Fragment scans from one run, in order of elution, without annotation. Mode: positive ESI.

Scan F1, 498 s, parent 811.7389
{"ms2": [[252.269,6],[264.269,34],[265.272,23],[619.618,19],[630.616,22],[631.618,100],[633.634,24],[648.626,8],[649.629,43],[793.672,5]]}

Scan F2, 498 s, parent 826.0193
{"ms2": [[262.254,10],[263.255,7],[264.271,6],[265.271,4],[627.622,13],[631.622,4],[644.631,6],[645.635,41],[663.649,4],[807.686,100]]}

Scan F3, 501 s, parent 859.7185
{"ms2": [[184.074,25],[621.636,9],[639.647,22],[662.641,27],[680.650,53],[760.588,7],[796.692,8],[801.681,100],[824.693,13],[842.702,49]]}

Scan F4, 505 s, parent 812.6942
{"ms2": [[264.268,26],[282.278,10],[602.619,13],[614.617,45],[616.634,15],[632.626,89],[650.638,18],[794.676,100],[796.526,10],[812.687,19]]}

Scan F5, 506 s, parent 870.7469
{"ms2": [[59.064,6],[184.074,3],[264.269,6],[614.621,6],[632.631,23],[650.642,3],[794.682,49],[812.692,14],[867.952,2],[870.739,100]]}

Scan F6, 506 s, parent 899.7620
{"ms2": [[184.074,4],[264.268,12],[614.619,11],[632.630,42],[650.641,6],[794.682,100],[812.690,58],[839.683,4],[841.711,16],[899.757,37]]}

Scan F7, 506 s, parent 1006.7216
{"ms2": [[116.968,2],[195.037,31],[264.268,3],[614.622,4],[632.629,16],[650.641,3],[794.680,48],[812.688,23],[1003.476,1],[1006.718,100]]}

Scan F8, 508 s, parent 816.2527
{"ms2": [[86.099,3],[125.001,6],[184.074,100],[185.076,8],[264.269,1],[635.640,1],[797.688,9],[798.687,4],[813.081,2],[814.077,2]]}

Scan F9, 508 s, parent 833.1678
{"ms2": [[184.074,21],[634.634,7],[650.643,13],[651.643,24],[652.647,84],[668.649,10],[669.656,29],[670.658,100],[671.659,11],[833.168,59]]}

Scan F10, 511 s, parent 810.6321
{"ms2": [[184.071,2],[264.267,5],[392.291,10],[419.349,24],[421.364,5],[630.613,11],[648.631,3],[669.612,12],[792.664,13],[810.634,100]]}

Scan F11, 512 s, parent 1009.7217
{"ms2": [[184.072,13],[815.693,100],[1009.721,20]]}

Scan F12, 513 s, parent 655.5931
{"ms2": [[59.063,31],[356.287,6],[381.299,48],[382.302,66],[383.314,34],[384.317,47],[410.333,8],[549.485,12],[550.488,100],[637.654,7]]}

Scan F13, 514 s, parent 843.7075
{"ms2": [[184.074,41],[185.076,6],[264.268,8],[265.271,5],[633.631,6],[644.631,5],[645.633,30],[662.637,6],[663.645,35],[825.695,100]]}

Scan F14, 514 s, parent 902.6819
{"ms2": [[184.073,9],[653.660,2],[717.670,21],[815.706,3],[844.673,100]]}

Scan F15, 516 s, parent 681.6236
{"ms2": [[381.298,10],[382.302,13],[383.315,30],[384.318,38],[407.315,41],[408.319,61],[409.330,14],[410.333,20],[575.503,14],[576.505,100]]}

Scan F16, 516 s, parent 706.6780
{"ms2": [[184.072,6],[263.236,7],[407.313,54],[409.330,100],[435.344,86],[519.437,3],[573.483,84],[601.516,57],[671.553,3],[689.570,15]]}

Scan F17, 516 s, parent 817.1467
{"ms2": [[86.098,2],[125.000,4],[184.074,100],[185.076,15],[635.651,3],[636.654,10],[653.661,4],[654.663,12],[798.687,4],[814.080,2]]}

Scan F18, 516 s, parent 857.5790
{"ms2": [[184.073,47],[185.077,6],[195.036,7],[292.299,7],[659.651,27],[676.655,7],[677.661,46],[678.676,6],[695.670,26],[839.710,100]]}

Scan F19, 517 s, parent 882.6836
{"ms2": [[184.074,10],[320.330,1],[672.662,1],[684.661,5],[702.671,6],[720.687,1],[823.558,4],[864.726,14],[871.688,1],[882.687,100]]}

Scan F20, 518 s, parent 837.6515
{"ms2": [[654.610,49],[778.602,100],[834.983,3]]}

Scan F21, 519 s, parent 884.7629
{"ms2": [[339.290,10],[423.382,10],[646.650,5],[687.624,18],[704.682,2],[705.637,7],[808.697,13],[826.710,5],[866.728,12],[884.755,100]]}

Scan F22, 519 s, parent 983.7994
{"ms2": [[280.267,11],[282.280,45],[308.294,25],[561.517,12],[587.537,29],[589.553,8],[700.524,10],[789.612,29],[966.780,100],[983.799,13]]}

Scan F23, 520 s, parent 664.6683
{"ms2": [[59.063,12],[264.267,29],[282.276,5],[341.304,9],[549.485,8],[628.634,7],[629.553,9],[646.649,82],[647.558,5],[664.663,100]]}

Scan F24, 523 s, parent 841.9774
{"ms2": [[184.073,100],[661.661,13],[782.624,11],[815.690,12],[816.696,13],[817.705,14],[823.713,15],[837.673,19],[838.677,27],[839.685,32]]}

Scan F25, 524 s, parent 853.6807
{"ms2": [[184.073,24],[712.628,22],[794.568,3],[835.709,3],[838.682,2],[839.694,3],[840.689,4],[844.671,100],[845.677,92],[846.674,3]]}

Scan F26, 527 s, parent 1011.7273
{"ms2": [[184.073,12],[676.628,2],[816.697,4],[817.708,100],[1011.729,27]]}

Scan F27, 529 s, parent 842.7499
{"ms2": [[184.074,17],[264.269,7],[265.272,6],[644.659,10],[660.664,4],[661.666,11],[662.671,33],[680.679,5],[701.641,8],[824.722,100]]}

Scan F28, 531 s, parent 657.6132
{"ms2": [[239.237,4],[240.240,2],[355.284,1],[383.315,75],[384.319,100],[411.347,2],[412.349,3],[524.471,4],[551.502,13],[552.505,89]]}

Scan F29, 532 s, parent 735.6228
{"ms2": [[125.002,2],[184.074,68],[185.077,10],[282.279,100],[338.208,3],[339.290,99],[610.258,2],[700.518,12],[718.534,88],[733.273,2]]}

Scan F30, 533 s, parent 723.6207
{"ms2": [[59.063,30],[323.226,39],[341.235,6],[379.248,4],[397.268,3],[603.507,2],[663.520,54],[681.533,2],[706.504,5],[723.617,100]]}

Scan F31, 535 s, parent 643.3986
{"ms2": [[341.302,47],[342.306,45],[607.562,33],[608.563,100],[609.602,9],[609.971,8],[610.181,12],[610.373,11],[610.558,8],[626.575,6]]}

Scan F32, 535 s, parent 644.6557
{"ms2": [[268.270,2],[341.304,18],[342.307,32],[343.310,23],[607.564,10],[608.566,11],[609.566,100],[610.830,1],[611.185,4],[627.580,5]]}

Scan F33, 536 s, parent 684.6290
{"ms2": [[59.062,15],[383.314,22],[384.318,41],[385.320,30],[409.330,24],[410.334,66],[411.338,60],[551.489,10],[578.520,25],[579.523,100]]}

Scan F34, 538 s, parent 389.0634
{"ms2": [[116.968,28],[134.978,4],[152.988,1],[195.035,100],[329.008,1],[371.053,17],[389.062,5]]}

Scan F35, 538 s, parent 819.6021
{"ms2": [[116.968,4],[184.073,24],[185.076,5],[186.078,2],[195.036,100],[634.581,3],[761.579,2]]}

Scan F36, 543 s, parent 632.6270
{"ms2": [[252.262,2],[252.277,2],[264.268,39],[282.278,7],[333.237,3],[368.384,2],[602.601,2],[614.616,18],[615.414,1],[632.628,100]]}

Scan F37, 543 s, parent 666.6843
{"ms2": [[59.063,15],[266.287,6],[368.383,3],[551.503,19],[561.518,5],[607.577,4],[616.633,3],[648.632,5],[649.617,4],[666.682,100]]}

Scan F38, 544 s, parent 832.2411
{"ms2": [[184.074,9],[281.053,1],[355.069,5],[689.639,10],[690.644,100],[691.647,61],[832.235,18]]}

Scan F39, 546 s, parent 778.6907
{"ms2": [[100.113,31],[221.048,29],[389.303,17],[473.327,34],[491.335,14],[549.484,27],[605.541,12],[663.622,48],[743.623,100],[761.648,18]]}

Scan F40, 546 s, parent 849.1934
{"ms2": [[184.072,100],[185.077,22],[186.078,8],[663.606,11],[815.699,9],[816.707,10],[817.710,8],[824.675,6],[838.667,7],[845.704,10]]}

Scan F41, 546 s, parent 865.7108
{"ms2": [[547.469,7],[548.472,13],[550.489,8],[574.489,10],[575.499,17],[576.504,36],[806.630,14],[830.724,24],[848.736,11],[865.715,100]]}

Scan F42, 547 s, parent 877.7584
{"ms2": [[184.073,70],[690.644,38],[692.654,100],[819.656,32],[858.684,62],[859.694,92],[860.688,34],[872.703,61],[873.707,94],[874.712,52]]}

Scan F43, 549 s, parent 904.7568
{"ms2": [[184.073,11],[719.675,2],[725.718,2],[845.676,2],[846.688,100],[887.766,2]]}

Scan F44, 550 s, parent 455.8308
{"ms2": [[86.098,3],[125.003,2],[163.016,3],[319.194,3],[321.210,100],[322.211,2],[339.220,7],[395.396,2],[407.318,17],[455.833,24]]}

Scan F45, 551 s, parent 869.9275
{"ms2": [[184.073,60],[686.616,10],[689.697,8],[810.607,20],[844.664,54],[845.681,17],[851.747,24],[865.702,13],[866.657,100],[867.658,22]]}

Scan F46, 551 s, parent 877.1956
{"ms2": [[184.074,100],[185.077,28],[186.077,28],[691.644,43],[835.619,18],[858.690,79],[859.691,73],[872.705,90],[873.707,78],[877.192,70]]}

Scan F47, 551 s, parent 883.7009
{"ms2": [[184.073,12],[689.636,3],[711.622,8],[835.612,13],[872.705,100],[873.706,7],[874.711,2],[875.713,1],[883.694,17]]}

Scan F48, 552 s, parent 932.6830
{"ms2": [[184.073,7],[185.076,1],[873.707,13],[874.712,100],[894.689,2],[932.682,2]]}

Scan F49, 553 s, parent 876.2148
{"ms2": [[125.000,4],[184.073,100],[185.077,33],[186.077,23],[689.643,6],[690.645,41],[691.648,17],[872.706,15],[873.710,11],[876.208,7]]}

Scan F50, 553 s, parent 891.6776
{"ms2": [[504.345,8],[574.490,7],[576.505,7],[590.453,8],[602.521,9],[707.499,4],[856.744,21],[872.707,6],[874.754,5],[891.682,100]]}

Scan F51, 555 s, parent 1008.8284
{"ms2": [[264.268,4],[534.522,1],[546.522,14],[548.537,2],[564.533,10],[574.554,2],[592.568,2],[814.693,1],[990.828,100],[1008.835,34]]}

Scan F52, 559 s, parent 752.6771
{"ms2": [[59.063,100],[60.066,9],[100.113,36],[323.226,5],[361.269,13],[364.262,7],[389.307,15],[692.552,15],[709.506,26],[750.274,7]]}

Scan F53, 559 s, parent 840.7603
{"ms2": [[523.471,11],[549.486,100],[550.490,6],[551.500,70],[567.489,4],[577.516,9],[655.560,3],[805.721,13],[822.716,3],[823.734,18]]}

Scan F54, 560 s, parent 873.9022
{"ms2": [[86.098,3],[125.001,9],[184.074,100],[184.851,2],[184.964,6],[185.077,35],[608.462,3],[609.467,6],[690.642,3],[870.910,27]]}

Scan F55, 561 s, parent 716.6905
{"ms2": [[59.063,34],[339.289,4],[378.275,2],[460.335,2],[575.503,3],[578.520,2],[601.511,3],[680.589,2],[681.584,2],[716.689,100]]}

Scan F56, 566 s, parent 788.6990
{"ms2": [[184.073,100],[489.391,50],[491.409,87],[493.424,40],[517.423,84],[545.456,36],[547.470,59],[573.484,55],[601.516,41],[771.645,38]]}

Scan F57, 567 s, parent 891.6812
{"ms2": [[575.500,20],[576.505,42],[577.515,22],[578.520,46],[591.494,25],[592.499,43],[617.511,20],[618.515,47],[620.530,37],[891.684,100]]}

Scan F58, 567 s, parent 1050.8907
{"ms2": [[364.359,3],[366.371,16],[392.385,3],[548.538,4],[587.536,8],[856.706,4],[894.691,3],[974.823,12],[1032.892,4],[1050.889,100]]}

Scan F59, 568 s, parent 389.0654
{"ms2": [[116.968,28],[134.978,4],[152.989,2],[195.036,100],[329.007,1],[371.053,20],[389.065,6]]}

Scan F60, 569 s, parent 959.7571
{"ms2": [[59.063,12],[184.072,5],[872.703,100],[900.663,2],[901.739,8],[959.750,37]]}

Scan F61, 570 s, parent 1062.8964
{"ms2": [[427.304,6],[600.571,5],[618.578,14],[626.585,5],[644.597,7],[646.609,6],[868.680,7],[1027.869,5],[1044.872,100],[1045.882,5]]}

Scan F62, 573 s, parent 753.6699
{"ms2": [[59.063,13],[133.088,1],[361.284,1],[439.376,1],[551.499,1],[570.529,1],[578.516,1],[612.529,1],[694.520,2],[753.662,100]]}

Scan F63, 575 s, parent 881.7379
{"ms2": [[184.073,7],[551.500,22],[552.503,36],[590.525,6],[607.489,46],[608.493,100],[822.590,8],[864.740,11],[872.704,44],[873.710,40]]}

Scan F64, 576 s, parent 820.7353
{"ms2": [[100.113,13],[184.074,2],[635.587,3],[743.615,1],[761.599,1],[762.588,2],[769.609,2],[769.637,2],[803.663,2],[820.734,100]]}

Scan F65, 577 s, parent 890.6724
{"ms2": [[575.500,30],[577.516,46],[591.496,100],[593.513,14],[603.531,21],[617.511,83],[619.526,24],[872.706,10],[873.751,32],[890.685,12]]}

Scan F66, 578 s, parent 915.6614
{"ms2": [[116.968,4],[195.036,100],[601.519,5],[602.526,5],[615.500,4],[616.498,13],[617.511,4],[618.514,7],[898.757,12],[915.662,82]]}

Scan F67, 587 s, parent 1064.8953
{"ms2": [[264.268,4],[427.304,6],[590.581,2],[602.582,13],[620.593,20],[628.598,4],[638.603,6],[646.607,4],[1046.883,100],[1064.892,33]]}

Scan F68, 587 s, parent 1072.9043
{"ms2": [[264.268,4],[427.305,1],[610.589,2],[612.602,2],[624.626,3],[628.596,11],[630.613,5],[646.613,3],[1054.892,57],[1072.899,100]]}

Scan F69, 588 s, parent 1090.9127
{"ms2": [[264.268,3],[427.304,5],[628.600,14],[646.608,19],[664.622,4],[1055.899,4],[1072.902,100],[1073.902,3],[1086.871,3],[1090.907,56]]}

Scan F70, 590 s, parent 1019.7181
{"ms2": [[116.968,5],[195.035,100],[773.628,2],[825.663,5],[825.708,2],[872.717,1],[895.681,1],[959.705,2],[1019.721,76]]}

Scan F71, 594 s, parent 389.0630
{"ms2": [[116.969,28],[134.979,4],[152.989,2],[195.036,100],[329.005,1],[371.054,17],[389.062,5]]}

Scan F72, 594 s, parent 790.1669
{"ms2": [[184.073,52],[185.074,5],[352.279,3],[517.429,2],[519.437,2],[523.458,5],[547.462,5],[605.547,100],[675.631,2],[732.570,5]]}

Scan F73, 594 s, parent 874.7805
{"ms2": [[100.113,23],[184.073,82],[185.076,12],[186.077,4],[689.639,100],[871.915,4]]}

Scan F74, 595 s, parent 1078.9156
{"ms2": [[264.269,4],[427.302,3],[604.593,2],[616.598,13],[618.614,2],[634.608,14],[652.619,2],[1030.888,3],[1060.903,100],[1078.913,36]]}

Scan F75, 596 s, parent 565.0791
{"ms2": [[116.968,3],[195.036,28],[268.950,3],[295.000,1],[310.996,6],[329.006,12],[353.042,4],[371.053,100],[565.080,9]]}

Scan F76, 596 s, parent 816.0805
{"ms2": [[125.000,2],[184.073,100],[185.079,3],[186.078,2],[549.488,3],[622.052,1],[797.671,2]]}

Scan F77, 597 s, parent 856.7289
{"ms2": [[547.461,7],[557.453,6],[559.468,12],[561.486,9],[571.467,6],[573.481,7],[585.488,8],[601.512,19],[839.702,8],[856.730,100]]}

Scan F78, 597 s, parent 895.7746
{"ms2": [[573.485,33],[574.488,57],[596.475,20],[597.484,43],[598.488,83],[599.501,31],[600.502,75],[623.499,19],[624.503,41],[878.725,100]]}

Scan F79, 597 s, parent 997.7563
{"ms2": [[116.968,6],[134.981,1],[184.073,2],[195.036,100],[196.040,23],[197.041,3]]}

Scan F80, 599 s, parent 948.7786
{"ms2": [[491.371,4],[493.385,19],[503.408,7],[505.423,4],[601.516,6],[603.532,19],[763.668,5],[792.667,6],[803.695,7],[948.780,100]]}

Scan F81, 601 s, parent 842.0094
{"ms2": [[184.074,76],[509.443,18],[521.452,40],[533.445,33],[533.466,19],[535.469,100],[547.465,63],[551.507,16],[561.485,41],[823.723,26]]}

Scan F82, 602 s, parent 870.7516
{"ms2": [[261.221,9],[263.237,9],[571.467,56],[573.481,100],[575.497,55],[597.484,12],[599.496,97],[835.711,16],[853.718,84],[870.742,78]]}

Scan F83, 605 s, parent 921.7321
{"ms2": [[573.481,28],[574.487,43],[575.501,63],[576.504,100],[599.500,20],[600.505,37],[622.487,38],[624.502,25],[650.519,38],[904.742,58]]}

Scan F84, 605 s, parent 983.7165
{"ms2": [[116.969,5],[184.073,6],[195.036,94],[788.613,13],[789.615,88],[795.725,3],[799.663,4],[825.684,14],[901.717,52],[983.720,100]]}

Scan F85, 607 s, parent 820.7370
{"ms2": [[237.221,8],[521.450,48],[547.465,80],[549.480,100],[550.465,7],[551.019,9],[575.496,52],[577.513,12],[803.705,15],[820.727,36]]}

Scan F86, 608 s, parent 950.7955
{"ms2": [[463.375,2],[465.389,2],[491.368,2],[493.388,16],[509.381,7],[603.533,11],[619.528,3],[763.666,3],[774.652,2],[950.794,100]]}

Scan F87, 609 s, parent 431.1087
{"ms2": [[116.968,17],[134.979,4],[152.989,2],[195.036,70],[237.083,100],[413.093,1],[431.113,8]]}

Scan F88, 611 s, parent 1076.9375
{"ms2": [[264.268,7],[427.302,2],[614.618,8],[616.633,1],[630.614,3],[632.629,18],[650.639,3],[1058.919,100],[1076.930,41]]}

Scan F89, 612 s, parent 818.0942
{"ms2": [[125.003,3],[184.073,100],[185.077,10],[518.527,3],[545.437,2],[547.466,13],[633.586,9],[703.680,3],[760.570,2],[800.628,2]]}

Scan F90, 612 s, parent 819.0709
{"ms2": [[184.073,45],[519.431,9],[521.455,8],[545.450,13],[547.470,100],[549.491,12],[551.498,13],[573.488,8],[575.499,13],[633.563,7]]}

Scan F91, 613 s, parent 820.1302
{"ms2": [[237.221,2],[521.455,20],[523.470,13],[547.470,75],[549.485,100],[575.501,31],[577.515,8],[603.531,1],[803.707,4],[818.104,2]]}

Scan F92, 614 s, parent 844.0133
{"ms2": [[125.002,5],[184.073,100],[185.075,7],[521.459,6],[535.473,39],[537.455,6],[537.487,23],[549.485,29],[825.678,7],[826.658,6]]}

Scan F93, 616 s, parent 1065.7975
{"ms2": [[195.035,2],[237.083,15],[264.268,4],[265.272,2],[601.610,2],[618.616,3],[619.620,5],[647.648,3],[871.692,7],[1047.928,100]]}

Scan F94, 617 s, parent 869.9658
{"ms2": [[184.073,100],[264.272,24],[537.478,15],[549.497,28],[573.492,26],[577.532,15],[598.580,29],[630.613,35],[631.618,16],[811.674,12]]}

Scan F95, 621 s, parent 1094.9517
{"ms2": [[630.612,9],[632.631,5],[648.621,9],[794.678,9],[795.684,23],[900.735,42],[914.887,10],[1076.934,100],[1077.933,12],[1094.947,37]]}

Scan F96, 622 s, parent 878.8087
{"ms2": [[100.113,3],[576.507,5],[577.510,12],[578.512,18],[579.511,8],[604.533,3],[605.532,6],[606.539,11],[607.540,7],[878.796,100]]}

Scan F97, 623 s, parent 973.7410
{"ms2": [[116.967,5],[142.123,3],[143.120,3],[195.035,100],[575.494,8],[603.546,8],[689.638,4],[827.702,6],[913.729,22],[973.737,84]]}

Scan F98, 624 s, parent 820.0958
{"ms2": [[184.075,26],[521.472,30],[547.475,100],[548.479,42],[549.473,64],[549.493,46],[549.516,65],[634.594,33],[761.591,27],[802.817,37]]}

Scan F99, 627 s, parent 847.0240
{"ms2": [[184.074,23],[547.468,37],[549.483,24],[573.487,36],[575.500,100],[577.516,4],[601.513,6],[661.610,20],[788.616,4],[829.722,8]]}

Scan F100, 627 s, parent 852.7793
{"ms2": [[551.492,11],[552.496,15],[553.501,11],[576.504,7],[577.508,19],[578.511,29],[579.517,26],[580.524,14],[581.530,8],[852.778,100]]}

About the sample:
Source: Mus musculus
This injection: treatment: control diet; time: 36 weeks of age; strain: BL6 (C57BL/6J); material: sciatic nerve; genotype: db/+ heterozygote; method: QTOF positive mode
Data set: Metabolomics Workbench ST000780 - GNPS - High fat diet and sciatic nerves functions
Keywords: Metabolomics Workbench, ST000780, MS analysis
